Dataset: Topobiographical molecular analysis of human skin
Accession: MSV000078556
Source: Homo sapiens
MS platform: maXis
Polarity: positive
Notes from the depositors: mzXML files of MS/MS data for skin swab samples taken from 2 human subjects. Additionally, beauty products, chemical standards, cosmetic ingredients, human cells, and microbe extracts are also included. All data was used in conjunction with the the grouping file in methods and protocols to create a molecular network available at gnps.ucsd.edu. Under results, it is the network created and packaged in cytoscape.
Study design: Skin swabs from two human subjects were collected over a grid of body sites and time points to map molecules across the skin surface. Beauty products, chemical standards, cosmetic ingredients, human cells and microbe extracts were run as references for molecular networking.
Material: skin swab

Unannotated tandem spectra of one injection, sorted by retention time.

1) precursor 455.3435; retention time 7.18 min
  102.0478  9
  125.0641  9
  133.0907  17
  155.0057  9
  179.1459  9
  253.1978  9
  274.1826  9
  295.6791  15
  296.1932  10
  325.2904  9
  348.7276  17
  349.2292  22
  351.1998  16
  371.1854  9
  396.2705  9
  421.3448  20
  422.3618  10
  438.3180  19
  438.8130  11
  439.3554  16
  446.8303  100
  447.3318  45
  447.8384  9
  448.3285  9
  449.3096  52
  449.8055  27
  453.3380  13
  455.3448  57

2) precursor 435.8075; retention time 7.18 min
  111.1158  7
  121.0985  7
  133.0853  9
  166.0893  8
  196.0907  6
  207.0512  8
  221.1380  7
  232.1245  8
  251.0901  7
  285.2748  8
  289.1711  6
  318.1937  9
  321.1191  7
  326.7106  12
  329.1856  29
  329.6859  16
  369.2925  6
  417.3355  7
  419.3198  7
  424.8161  49
  425.3166  29
  425.8215  17
  427.2962  100
  427.7977  37
  428.3014  8
  433.3300  7
  433.8381  12
  435.8104  63

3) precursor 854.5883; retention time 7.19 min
  131.0868  3
  145.1024  2
  151.1513  3
  153.0933  2
  178.1123  3
  209.0085  2
  209.1235  2
  232.0651  2
  285.2849  2
  301.0580  2
  337.0418  2
  337.1061  2
  366.1445  4
  381.1102  2
  501.2765  2
  516.3668  2
  527.0517  2
  542.3139  2
  548.3494  2
  665.4717  3
  747.4438  2
  833.6282  3
  834.6115  2
  850.6426  17
  851.5175  2
  851.6350  9
  852.6500  3
  854.5897  100

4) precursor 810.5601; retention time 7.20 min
  127.0754  2
  130.0464  2
  133.0829  2
  137.1418  2
  144.0913  2
  197.1223  2
  205.0952  2
  215.1290  2
  230.2034  2
  231.1334  2
  297.1797  2
  307.2626  3
  337.1098  2
  365.1380  2
  451.6860  2
  459.2597  2
  495.3495  2
  561.0484  2
  587.6187  2
  645.4136  2
  647.7896  2
  789.5850  3
  806.6187  14
  807.4672  2
  807.6102  7
  808.4440  3
  808.5923  2
  810.5630  100

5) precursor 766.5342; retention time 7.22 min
  101.0583  1
  105.0318  2
  131.0824  2
  133.0885  2
  139.1045  2
  149.0980  2
  178.1185  2
  187.1120  1
  242.2510  1
  243.1214  2
  301.1930  2
  315.1419  2
  331.3145  1
  365.1366  2
  366.1471  2
  400.2943  1
  425.2006  2
  449.3033  2
  483.3374  2
  579.4067  2
  625.4135  2
  641.7874  2
  745.5584  3
  746.5634  3
  762.5848  10
  763.5851  5
  764.8239  2
  766.5383  100

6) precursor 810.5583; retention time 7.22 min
  142.8863  8
  145.1026  9
  159.1119  8
  177.1100  8
  195.1400  8
  211.0949  8
  253.2088  8
  267.1639  10
  282.0439  8
  285.2684  10
  299.0610  19
  301.7245  8
  337.0978  20
  344.2009  8
  349.2801  10
  353.2185  9
  365.1321  14
  367.1597  8
  395.0175  11
  443.4007  9
  449.3526  8
  529.2684  8
  630.3853  9
  806.6085  19
  807.6025  14
  808.0401  8
  808.5855  16
  810.5628  100

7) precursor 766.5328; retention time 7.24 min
  113.0945  5
  143.0931  5
  145.0642  4
  184.0731  4
  193.1206  4
  197.9662  4
  199.0194  4
  222.0184  4
  231.2180  4
  283.2605  4
  287.1720  4
  295.2260  6
  305.2155  4
  342.2780  5
  423.2757  4
  436.2914  4
  437.3801  4
  449.3029  9
  450.3083  5
  451.3279  4
  463.2563  4
  470.2488  5
  523.3752  4
  746.5859  5
  762.5776  10
  763.5841  12
  764.9390  4
  766.5336  100

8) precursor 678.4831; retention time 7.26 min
  102.0660  3
  174.1153  2
  207.1302  2
  229.1414  4
  232.9989  2
  241.1690  2
  266.1669  2
  337.1031  50
  338.1102  10
  349.1906  2
  357.0960  2
  365.1359  93
  366.1385  20
  367.1400  4
  369.1239  3
  436.6941  2
  674.5274  5
  675.5328  5
  676.5100  3
  676.5490  4
  678.4846  100

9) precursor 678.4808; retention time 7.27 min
  141.0245  2
  153.1304  2
  163.0767  2
  234.1233  2
  240.1421  3
  337.1035  41
  338.1076  10
  341.2434  2
  365.1352  100
  366.1365  19
  367.1470  3
  371.1973  2
  437.3288  2
  442.8021  2
  444.3137  2
  453.3310  3
  485.3806  2
  658.5048  3
  674.5293  3
  675.4409  2
  675.5316  9
  676.4894  2
  678.4845  74

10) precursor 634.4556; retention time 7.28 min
  95.0486  2
  134.1088  2
  149.0532  2
  157.1003  2
  171.1038  2
  175.1006  2
  204.9558  2
  243.1182  2
  256.1626  2
  272.9893  2
  276.1541  2
  337.1111  3
  361.7247  2
  365.1358  5
  398.7047  2
  445.3788  2
  472.7831  2
  514.9949  2
  539.3970  2
  606.6969  2
  613.4807  2
  614.4873  3
  615.4728  2
  630.5126  3
  631.5049  5
  632.4609  2
  632.5080  2
  634.4582  100

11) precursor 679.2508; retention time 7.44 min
  134.0902  2
  163.0758  2
  203.1011  2
  249.2285  2
  337.1046  37
  338.1065  10
  339.1080  3
  365.1348  100
  366.1404  30
  367.1369  8
  368.1274  3
  379.2571  2
  395.2342  2
  457.3538  2
  472.3632  2
  626.8950  2
  677.3887  3

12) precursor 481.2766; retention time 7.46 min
  110.0370  7
  112.0840  8
  114.1052  7
  132.0994  7
  143.0811  9
  147.1138  8
  149.1342  9
  151.1045  9
  169.1225  9
  215.1813  10
  255.0816  9
  257.2517  9
  265.0296  7
  268.2304  9
  273.1631  8
  275.1034  12
  297.0698  7
  329.2474  8
  344.2963  8
  364.2280  7
  387.1889  9
  405.3534  10
  443.3573  8
  444.3484  10
  461.3553  9
  463.2859  9
  479.3214  10
  481.2751  100

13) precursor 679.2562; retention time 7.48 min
  163.0847  2
  243.1707  2
  337.1043  45
  338.1060  13
  365.1344  100
  366.1383  24
  367.1371  5
  437.3323  2
  541.4162  2

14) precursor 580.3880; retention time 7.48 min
  111.1116  7
  142.9527  8
  171.1427  8
  199.1259  8
  221.1364  8
  240.1573  8
  249.1376  9
  265.1613  11
  267.1532  14
  295.1916  14
  309.2781  59
  310.2782  15
  323.2505  9
  349.2128  8
  480.4012  10
  497.4305  9
  501.3746  100
  502.3822  20
  535.4191  8
  548.8944  8
  568.8986  17
  569.4012  11
  569.5565  8
  571.3770  12
  577.4108  26
  577.9073  30
  578.4140  26
  580.3928  36

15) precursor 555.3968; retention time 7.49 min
  123.1174  8
  133.0878  7
  161.1292  6
  163.1469  5
  174.0758  4
  177.1160  4
  199.1298  5
  211.1321  4
  227.1216  6
  243.1860  5
  249.1720  4
  309.2769  87
  310.2800  21
  337.0950  5
  349.3018  4
  479.3912  6
  491.3551  4
  521.3925  7
  537.3633  4
  546.8848  45
  547.3875  30
  547.8954  4
  548.3748  7
  548.8880  5
  549.3550  14
  553.2104  6
  553.3830  9
  555.3987  100

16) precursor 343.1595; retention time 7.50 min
  105.0323  44
  106.0390  6
  109.1005  3
  119.0831  3
  141.0172  3
  157.1192  6
  163.0745  100
  164.0369  4
  164.0783  20
  165.0800  3
  209.1608  4
  287.2795  3
  296.9429  4
  301.1407  3
  319.1670  4
  341.2654  3

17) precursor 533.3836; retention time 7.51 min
  107.0893  6
  109.0673  6
  117.0869  6
  121.0998  6
  206.9784  6
  260.0878  6
  265.2455  8
  269.8217  5
  309.2774  100
  310.1951  6
  310.2830  18
  313.2746  10
  314.2791  6
  321.1306  5
  387.2318  5
  457.3450  11
  491.3066  7
  515.3867  6
  524.8721  69
  525.3725  29
  525.8766  11
  527.3469  35
  527.8519  6
  528.3489  10
  530.2971  6
  531.3365  13
  531.3695  10
  533.3845  90

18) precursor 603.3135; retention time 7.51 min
  122.0783  8
  123.1173  10
  160.1088  9
  163.1494  10
  176.1304  8
  188.0974  8
  209.1090  8
  211.1350  8
  219.1187  9
  247.1749  11
  261.1144  12
  268.2271  10
  291.1135  8
  295.2221  9
  303.1658  10
  310.1636  9
  337.1074  11
  345.1230  8
  365.1363  40
  366.1413  12
  373.1836  9
  483.3595  15
  523.4211  14
  555.9734  10
  564.3584  11
  592.9070  8
  599.8596  8
  603.3140  100

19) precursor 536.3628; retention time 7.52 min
  109.1026  6
  149.0929  6
  153.1342  7
  219.0922  7
  247.2363  9
  254.1393  8
  258.0813  6
  265.2528  9
  309.2778  100
  310.2824  28
  311.2778  12
  337.2084  6
  359.2215  6
  393.2407  6
  465.2690  8
  485.3843  6
  495.8605  6
  524.8682  27
  525.3705  25
  525.8711  18
  526.3824  7
  527.3474  17
  527.8472  24
  528.3558  11
  533.3830  40
  533.8838  72
  534.3875  12
  536.3614  38

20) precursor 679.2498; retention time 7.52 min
  337.1024  45
  338.1061  19
  365.1351  100
  366.1367  22
  367.1376  4
  368.9273  2
  435.3321  2
  437.3463  3
  677.4409  3

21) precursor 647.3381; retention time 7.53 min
  131.0640  3
  137.1347  5
  149.0601  5
  171.1192  4
  195.0584  5
  239.0852  7
  243.1124  4
  265.1026  10
  287.1400  7
  295.1983  4
  297.1759  3
  337.1022  50
  338.1041  5
  349.3130  4
  353.1656  4
  365.1313  5
  367.1344  3
  367.2797  4
  401.6591  4
  439.3390  8
  453.3857  4
  527.3959  17
  528.3918  4
  529.4027  4
  568.4442  5
  611.9078  4
  629.3265  4
  647.3423  100

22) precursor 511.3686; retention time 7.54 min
  95.0504  8
  115.0564  9
  133.0851  12
  135.1151  8
  143.1024  8
  193.1231  11
  265.2505  18
  309.2774  100
  310.2793  30
  311.2290  8
  311.2794  17
  320.1820  9
  342.7339  9
  364.2506  8
  426.1884  8
  463.3841  8
  485.3055  9
  494.4405  11
  502.8587  44
  503.3614  42
  503.8484  14
  504.8558  9
  505.3334  23
  505.8276  29
  505.8940  10
  506.6678  9
  509.3469  13
  511.3712  90

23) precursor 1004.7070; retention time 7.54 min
  96.0883  5
  113.0564  6
  129.0665  5
  135.1166  8
  137.1603  7
  177.1171  6
  184.0783  6
  197.1305  6
  219.1128  6
  257.1017  6
  262.0763  6
  265.0942  6
  265.1525  6
  309.2779  100
  310.2810  18
  365.1239  5
  397.2644  6
  409.1567  6
  421.2530  6
  432.9378  5
  434.2336  6
  480.3472  6
  593.3428  6
  777.3601  5
  856.5384  7
  987.6766  12
  988.5932  9
  1004.7114  100

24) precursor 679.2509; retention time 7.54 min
  127.9958  2
  142.1171  2
  337.1044  45
  338.1097  5
  365.1349  100
  366.1389  16
  367.1407  5
  631.4379  2

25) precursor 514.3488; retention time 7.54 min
  98.1041  8
  121.1028  11
  135.1120  7
  195.0953  7
  221.1304  7
  227.1234  10
  309.2781  100
  310.2839  26
  311.2933  14
  333.2021  8
  367.1744  7
  411.3191  7
  437.2424  8
  451.3306  7
  475.3248  9
  481.8429  7
  482.2576  7
  502.8556  21
  503.3598  11
  503.8758  11
  505.3390  23
  505.8332  19
  506.3371  17
  506.8558  7
  511.3640  17
  511.8708  30
  512.3729  7
  514.3519  46

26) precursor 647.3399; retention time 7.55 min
  105.0317  2
  119.0940  2
  159.1117  2
  177.1107  4
  195.0574  3
  239.0793  5
  239.1447  4
  243.1179  4
  257.1114  3
  315.1246  2
  337.1051  36
  337.1549  3
  338.1083  4
  347.2511  4
  360.2511  3
  365.1354  3
  373.3258  2
  441.1924  2
  478.3929  3
  527.3881  15
  528.3942  6
  543.3790  2
  567.4492  7
  568.3887  3
  568.4462  2
  631.6229  3
  645.4306  3
  647.3389  100

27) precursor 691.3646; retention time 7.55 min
  94.0587  3
  103.0787  3
  142.9366  3
  151.0315  3
  154.0887  3
  195.0664  3
  239.0845  7
  265.0972  3
  283.1122  5
  287.1445  3
  309.1276  3
  368.1885  3
  453.2362  3
  483.3577  5
  527.3779  4
  548.3354  3
  549.3414  3
  571.4136  22
  572.4177  8
  573.4273  3
  587.4092  4
  588.9056  3
  589.4243  3
  590.4318  6
  591.4421  7
  611.4948  3
  689.4775  4
  691.3665  100

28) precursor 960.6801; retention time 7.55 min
  95.0853  3
  97.1024  3
  98.0667  4
  99.0437  3
  109.1026  5
  117.0913  3
  133.1006  3
  134.0879  3
  177.1187  3
  199.1651  3
  231.1332  4
  265.2594  3
  290.2187  3
  295.2120  3
  297.0389  3
  301.1994  3
  309.1866  3
  309.2780  79
  310.2810  21
  311.2781  4
  353.3076  5
  363.2383  3
  441.2717  3
  531.3829  3
  618.3575  3
  914.8356  3
  945.6482  4
  960.6848  100

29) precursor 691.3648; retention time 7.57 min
  133.0870  3
  177.1122  4
  221.1381  3
  239.0842  3
  254.2630  2
  265.0992  4
  318.1734  3
  337.0961  3
  365.1392  2
  366.1466  2
  462.3278  2
  483.3718  3
  528.4036  2
  568.8561  3
  569.3619  2
  571.4156  18
  572.4214  8
  587.4014  2
  590.4285  5
  591.4301  2
  611.4671  4
  680.9652  4
  681.4780  5
  683.4695  4
  688.4456  3
  689.4036  2
  689.4928  8
  691.3671  100

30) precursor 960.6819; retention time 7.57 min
  117.0913  5
  123.1152  3
  129.0688  3
  133.0861  5
  190.9714  4
  201.1509  3
  203.1777  3
  220.2090  4
  241.1442  3
  245.1371  4
  305.2187  3
  309.2772  45
  310.2809  13
  335.1647  3
  339.3342  4
  367.2621  3
  375.2606  3
  416.2207  3
  442.2789  3
  463.2645  3
  473.3231  3
  496.3301  3
  613.2661  3
  621.3721  3
  710.0021  4
  824.4885  3
  927.5860  3
  960.6815  100

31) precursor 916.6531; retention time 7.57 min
  105.0684  3
  150.1362  3
  177.1161  3
  213.1940  3
  229.9266  3
  233.0808  3
  247.2489  5
  249.1187  3
  305.3055  4
  309.2786  92
  310.2809  12
  311.2826  5
  341.9314  4
  377.1346  4
  433.9355  5
  453.9438  7
  454.9280  4
  462.9992  3
  545.9594  6
  565.9652  5
  657.9681  4
  675.9796  4
  677.9709  9
  780.4454  4
  789.9882  9
  899.6385  16
  900.6284  7
  916.6544  100

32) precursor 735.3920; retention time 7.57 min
  113.1325  2
  117.0913  2
  121.0963  3
  131.0856  3
  146.0932  2
  151.1059  3
  237.0617  3
  239.0808  5
  269.1788  2
  283.1128  2
  287.1515  4
  319.0428  3
  337.0982  4
  366.2379  2
  377.2273  2
  435.3282  2
  442.3416  2
  447.2936  3
  493.0358  2
  571.4133  3
  615.4413  35
  616.4481  11
  617.4459  3
  629.8355  3
  634.4594  5
  635.4587  5
  732.5734  3
  735.3931  100

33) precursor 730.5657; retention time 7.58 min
  175.1109  5
  175.1346  4
  213.1215  4
  227.1637  5
  233.0656  7
  265.1623  4
  267.1603  5
  285.0700  5
  319.1956  5
  337.1048  14
  341.1422  5
  365.1379  6
  371.2353  6
  437.5045  4
  513.3398  4
  605.4113  5
  615.4527  13
  630.5093  6
  633.4553  100
  634.4586  42
  634.5945  4
  635.4598  14
  636.4573  6
  693.4968  6
  713.5388  7
  714.5344  5
  728.4445  7
  730.5609  33

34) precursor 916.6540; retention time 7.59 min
  163.0707  3
  245.9306  3
  277.9318  5
  309.2773  82
  310.2813  11
  321.9322  4
  341.9373  4
  342.9157  2
  360.9216  2
  361.2517  2
  369.1161  3
  397.2462  3
  411.9317  2
  440.9502  3
  453.9373  4
  565.9642  3
  635.4611  3
  655.9727  3
  677.9698  7
  678.9488  2
  769.9937  3
  789.9916  8
  899.6304  11
  900.6388  6
  901.6564  3
  913.5073  3
  914.6209  3
  916.6525  100

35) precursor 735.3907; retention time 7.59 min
  122.0796  4
  123.0777  4
  139.0786  3
  237.0716  3
  239.0868  4
  241.1040  6
  265.1009  8
  301.0407  3
  309.1327  3
  329.2257  3
  362.2235  3
  367.0030  3
  374.1791  3
  391.2828  5
  397.2684  5
  431.2146  4
  571.4262  4
  615.4425  37
  616.4370  6
  617.4432  5
  631.4319  5
  633.4515  7
  634.4588  13
  635.4600  9
  655.4875  5
  715.4476  3
  731.5682  4
  735.3921  100

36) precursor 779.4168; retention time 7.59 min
  105.0337  4
  109.0640  5
  125.0641  4
  142.9360  4
  180.9974  5
  195.0573  6
  199.1426  6
  273.0546  4
  283.1095  8
  325.1190  5
  353.1377  4
  365.1284  12
  411.3797  4
  450.2712  6
  464.3091  5
  479.3304  5
  481.3805  4
  503.3082  8
  561.3587  4
  571.4059  6
  572.3925  4
  659.4679  34
  660.4736  18
  677.4777  5
  678.4763  16
  679.4889  6
  699.5271  7
  779.4193  100

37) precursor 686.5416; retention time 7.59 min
  109.1005  8
  122.1047  9
  124.1010  10
  125.0955  9
  133.0842  14
  149.1342  8
  153.0859  9
  165.1234  8
  177.1187  8
  190.0439  11
  210.1136  8
  229.1486  11
  233.0777  9
  243.1272  9
  274.1892  11
  277.0972  8
  291.2085  9
  365.1391  12
  371.2543  9
  408.1239  8
  589.4263  41
  591.4293  16
  630.3644  9
  669.5085  24
  680.9636  9
  681.9663  8
  682.4728  10
  686.5387  100

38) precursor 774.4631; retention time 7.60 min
  93.0722  4
  146.0947  4
  149.0589  4
  219.1393  5
  239.0794  5
  273.1664  5
  278.1837  4
  319.1280  4
  327.2411  5
  332.2594  4
  337.1027  4
  368.2877  4
  394.4402  5
  435.3166  7
  516.9271  6
  659.4659  14
  672.5347  5
  674.5325  9
  675.5425  8
  677.4775  100
  678.4849  51
  679.4938  10
  689.4711  5
  716.3573  4
  737.4383  5
  770.5848  5
  771.4869  6
  771.9044  5

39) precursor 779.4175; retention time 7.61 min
  123.1129  6
  134.0948  9
  147.1172  6
  149.0561  7
  167.0938  8
  177.1080  8
  195.0981  6
  240.0956  7
  287.1380  9
  329.1815  6
  337.1077  10
  365.1355  15
  366.1385  8
  395.3132  6
  435.2098  12
  441.2257  8
  462.3105  6
  465.3221  12
  477.3193  6
  491.3705  7
  501.0894  10
  659.4718  42
  660.4834  7
  677.4926  10
  678.4943  12
  679.4852  12
  699.5138  17
  779.4191  100

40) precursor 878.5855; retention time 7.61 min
  135.0912  9
  243.1674  10
  247.2050  9
  277.1401  10
  284.0101  9
  309.2809  17
  310.2780  27
  339.2880  12
  344.1929  9
  365.1351  44
  365.2568  9
  366.1352  13
  372.0745  10
  419.1989  9
  482.3755  9
  490.2628  9
  561.6271  9
  585.3118  9
  595.3328  25
  599.5188  9
  621.5254  10
  730.3181  9
  782.5269  10
  874.6343  23
  875.6310  12
  876.4980  10
  876.6307  15
  878.5862  100

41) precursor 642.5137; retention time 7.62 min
  133.0809  12
  141.1636  8
  188.1002  8
  189.1678  8
  203.0813  8
  210.1222  9
  221.1461  9
  252.1812  8
  256.1749  9
  297.1999  9
  299.2939  17
  310.1951  9
  319.7640  8
  325.2018  13
  327.2050  9
  343.3134  13
  348.1954  8
  365.1370  32
  391.0320  8
  487.2652  8
  623.4377  10
  625.4860  42
  626.4915  11
  636.9495  17
  637.4728  13
  637.9600  14
  639.4636  9
  642.5162  100

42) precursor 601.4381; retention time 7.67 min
  103.0747  6
  125.0597  6
  133.0851  13
  143.0907  7
  177.1129  13
  221.1395  11
  261.1088  6
  267.2092  7
  278.7081  7
  289.1479  7
  317.1747  7
  331.1985  7
  363.6972  8
  365.1320  40
  366.1386  11
  367.1501  7
  370.3703  7
  375.1876  12
  388.2187  7
  415.2301  8
  438.3493  7
  441.2229  7
  592.9241  20
  593.4424  12
  593.9337  7
  598.4774  9
  599.4882  17
  601.4407  100

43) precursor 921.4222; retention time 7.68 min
  105.0341  5
  123.0410  4
  177.0912  16
  178.0923  5
  201.1126  5
  229.9227  6
  247.9304  5
  321.9287  22
  341.9388  7
  342.9212  6
  431.9442  8
  433.9488  10
  453.9466  7
  509.3424  5
  543.9608  6
  545.2353  12
  546.2337  6
  565.9601  17
  578.2979  5
  657.9695  5
  677.9741  29
  678.9877  7
  789.9903  19
  790.9857  6
  799.3922  8
  917.4850  5
  918.4722  9
  921.4252  100

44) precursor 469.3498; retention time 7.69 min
  105.0298  7
  125.0931  9
  133.0859  18
  137.1348  9
  157.0872  22
  167.9922  7
  175.0953  16
  184.1244  7
  185.1374  7
  193.0184  7
  195.1261  7
  211.1209  7
  211.2375  10
  239.1498  16
  239.2434  11
  240.2427  10
  299.2901  8
  329.2333  7
  335.0959  9
  362.0916  7
  435.3383  7
  449.3830  43
  450.3840  17
  453.3371  10
  454.3181  7
  466.4076  7
  467.4078  13
  469.3501  100

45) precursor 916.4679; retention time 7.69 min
  105.0325  39
  113.0713  11
  177.0911  95
  183.1003  11
  201.1088  12
  255.1567  22
  345.9920  12
  351.0099  11
  377.1946  75
  378.1963  18
  423.2022  13
  433.9406  15
  441.2269  17
  451.9566  11
  453.9447  14
  454.9308  13
  545.2386  13
  565.9562  25
  577.3083  39
  578.3066  15
  599.2712  14
  599.3494  16
  677.9811  31
  723.3486  11
  789.9899  37
  799.3958  28
  914.5269  11
  916.4666  100

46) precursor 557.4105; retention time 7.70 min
  132.9532  5
  133.0840  8
  177.1082  8
  190.1181  5
  211.1757  5
  225.0427  6
  227.1620  8
  239.1388  5
  281.0449  6
  313.2775  6
  318.2091  6
  363.7883  5
  365.1357  5
  371.0953  16
  372.0928  10
  373.1072  5
  385.8174  5
  407.8111  5
  428.2643  5
  539.3895  5
  541.4027  5
  548.4803  5
  548.9003  43
  549.4033  18
  549.8990  8
  551.3763  11
  555.4331  5
  557.4126  100

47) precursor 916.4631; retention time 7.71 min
  111.0425  26
  175.1189  27
  177.0925  100
  194.1304  26
  256.9618  32
  257.0893  28
  259.9374  27
  315.1700  27
  319.9338  33
  321.9270  45
  334.0994  28
  337.0932  40
  341.9276  38
  347.1912  28
  391.2724  27
  431.9501  33
  474.9252  30
  481.3592  28
  545.2430  30
  561.9671  27
  565.9654  67
  573.1734  31
  638.4573  28
  675.9929  53
  677.9824  85
  789.9948  50
  808.0002  43
  916.4758  73

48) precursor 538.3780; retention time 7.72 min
  133.0850  27
  141.1117  9
  155.0973  9
  170.0805  9
  177.1098  16
  201.1678  9
  221.1350  12
  222.1456  9
  254.1362  10
  337.0948  10
  386.2896  10
  406.2504  10
  472.3002  10
  511.2203  9
  519.5067  10
  526.8875  41
  527.3855  91
  527.8855  29
  528.3866  23
  529.3596  26
  530.3678  19
  535.3386  13
  535.3984  92
  535.8980  65
  536.3546  9
  536.4004  53
  536.4959  12
  538.3760  100

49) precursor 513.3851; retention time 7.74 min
  133.0845  8
  144.0792  4
  173.1354  4
  177.0920  8
  243.1266  4
  254.1456  5
  263.1362  4
  295.6972  4
  311.3553  4
  313.2719  5
  313.3115  7
  325.2815  4
  384.2295  5
  384.7360  6
  410.7991  4
  476.3859  6
  481.3577  4
  496.3581  5
  504.8725  76
  504.9643  4
  505.3737  29
  505.8817  20
  506.3890  6
  507.3515  15
  507.8479  6
  507.8611  7
  511.3279  4
  513.3876  100

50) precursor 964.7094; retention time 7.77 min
  119.0897  5
  122.0784  5
  127.1134  5
  133.0907  6
  156.0893  5
  163.1038  5
  300.0619  5
  313.3124  5
  349.2462  5
  365.1290  5
  460.2739  5
  476.3383  5
  509.3162  5
  519.3279  6
  521.3453  8
  530.3156  5
  617.4433  5
  621.3918  7
  647.4754  5
  671.2180  5
  719.5377  5
  777.4989  5
  850.5225  5
  867.5840  5
  941.5039  6
  947.6891  6
  962.5752  7
  964.7121  100

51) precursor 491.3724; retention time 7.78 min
  149.1367  10
  151.0926  10
  177.1121  10
  178.1149  10
  227.0678  9
  243.1458  10
  276.1529  10
  287.1718  10
  309.6842  12
  333.1840  10
  362.2226  11
  370.7327  10
  384.3345  10
  411.3112  10
  449.3057  9
  455.3506  12
  474.3539  10
  474.8468  10
  477.3554  12
  482.8609  100
  483.3545  43
  483.8628  38
  485.3339  43
  485.8346  14
  486.3344  13
  488.3543  10
  489.3182  12
  491.3740  88
